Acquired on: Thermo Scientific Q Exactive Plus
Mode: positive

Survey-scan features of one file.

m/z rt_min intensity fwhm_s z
529.9812 10.47 1.1e6 4 3
517.3211 10.47 1.1e6 6 -
512.8133 10.47 9.3e5 6 2
517.0697 10.47 9.2e5 6 2
513.0636 10.47 8.2e5 5 -
532.0832 10.47 7.7e5 4 -
536.3408 10.47 7.2e5 4 -
527.8264 10.47 7.0e5 4 -
611.3428 10.47 5.6e5 4 1
708.1050 10.47 5.2e5 3 3
510.9658 10.47 4.7e5 4 3
696.7542 10.47 4.6e5 3 3
610.3314 10.48 5.3e5 10 -
703.7651 10.50 7.2e5 5 3
514.0645 10.50 5.0e5 6 -
538.3314 10.51 3.2e6 3 -
546.5937 10.51 2.9e6 3 2
542.5880 10.51 2.8e6 3 -
542.3370 10.51 2.7e6 3 2
534.0749 10.51 2.7e6 3 2
538.0807 10.51 2.7e6 3 2
533.8239 10.51 2.7e6 3 2
546.8446 10.51 2.7e6 3 -
532.5833 10.51 2.4e6 6 -
551.6025 10.51 1.9e6 3 -
532.8337 10.51 1.3e6 6 -
519.5628 10.51 1.1e6 4 2
497.7843 10.51 1.1e6 6 2
515.3064 10.51 1.0e6 9 2
528.3268 10.51 9.9e5 6 -
524.0703 10.51 9.3e5 5 -
519.8139 10.51 9.0e5 4 -
543.0894 10.51 8.6e5 3 -
515.5572 10.51 8.0e5 5 -
728.4559 10.51 8.0e5 4 3
538.8331 10.51 7.4e5 4 -
533.0849 10.51 7.3e5 5 -
482.2287 10.51 5.9e5 6 1
489.2712 10.51 5.4e5 6 2
536.9921 10.52 1.2e6 6 3
526.2856 10.52 1.1e6 8 2
544.6566 10.52 9.0e5 4 3
607.3122 10.52 7.6e5 4 1
583.3480 10.52 6.7e5 4 2
561.6833 10.54 3.8e6 4 3
556.0078 10.54 1.4e6 4 1
550.6665 10.54 9.6e5 4 3
525.0712 10.54 7.2e5 6 -
556.6763 10.54 6.3e5 4 -
652.3173 10.54 5.8e5 4 1
557.8516 10.55 2.7e6 4 -
543.5897 10.55 2.7e6 6 -
549.3381 10.55 2.5e6 4 1
543.3389 10.55 2.4e6 6 2
554.8092 10.55 2.3e6 5 2
557.6008 10.55 2.2e6 4 2
553.5946 10.55 2.2e6 4 -
549.0873 10.55 2.1e6 4 2
562.6095 10.55 2.1e6 4 -
545.0814 10.55 2.0e6 4 2
544.8304 10.55 1.9e6 4 2
553.3437 10.55 1.9e6 4 2
546.2953 10.55 1.1e6 5 2
539.3337 10.55 9.2e5 6 -
743.1315 10.55 9.0e5 4 3
535.0769 10.55 8.7e5 5 -
530.8201 10.55 8.6e5 5 2
534.8263 10.55 8.5e5 6 2
558.3534 10.55 8.1e5 4 -
526.3128 10.55 7.9e5 5 2
562.8604 10.55 7.9e5 3 -
544.0912 10.55 7.8e5 4 -
530.5693 10.55 7.6e5 5 2
549.8395 10.55 7.5e5 4 -
526.5638 10.55 6.9e5 5 -
524.8206 10.55 6.9e5 6 2
554.0966 10.55 6.7e5 4 -
718.4405 10.55 5.4e5 6 3
551.6675 10.58 1.0e6 6 3
535.8265 10.58 5.8e5 6 2
576.3586 10.59 3.6e6 9 3
554.5966 10.59 2.3e6 6 -
554.3458 10.59 2.2e6 6 2
556.0882 10.59 2.1e6 4 -
560.0940 10.59 2.0e6 4 2
570.6830 10.59 1.2e6 5 3
559.3323 10.59 1.1e6 4 3
565.0078 10.59 1.0e6 5 -
545.8328 10.59 8.7e5 6 2
550.0891 10.59 8.6e5 6 2
546.0832 10.59 8.3e5 5 -
565.1030 10.59 8.2e5 4 -
555.0983 10.59 6.4e5 6 -
605.3609 10.59 6.1e5 4 2
565.6764 10.59 6.0e5 3 -
536.0776 10.59 5.6e5 6 -
757.8068 10.59 4.9e5 4 3
568.8581 10.60 2.8e6 4 -
560.3452 10.60 2.5e6 4 -
564.6015 10.60 2.5e6 4 -
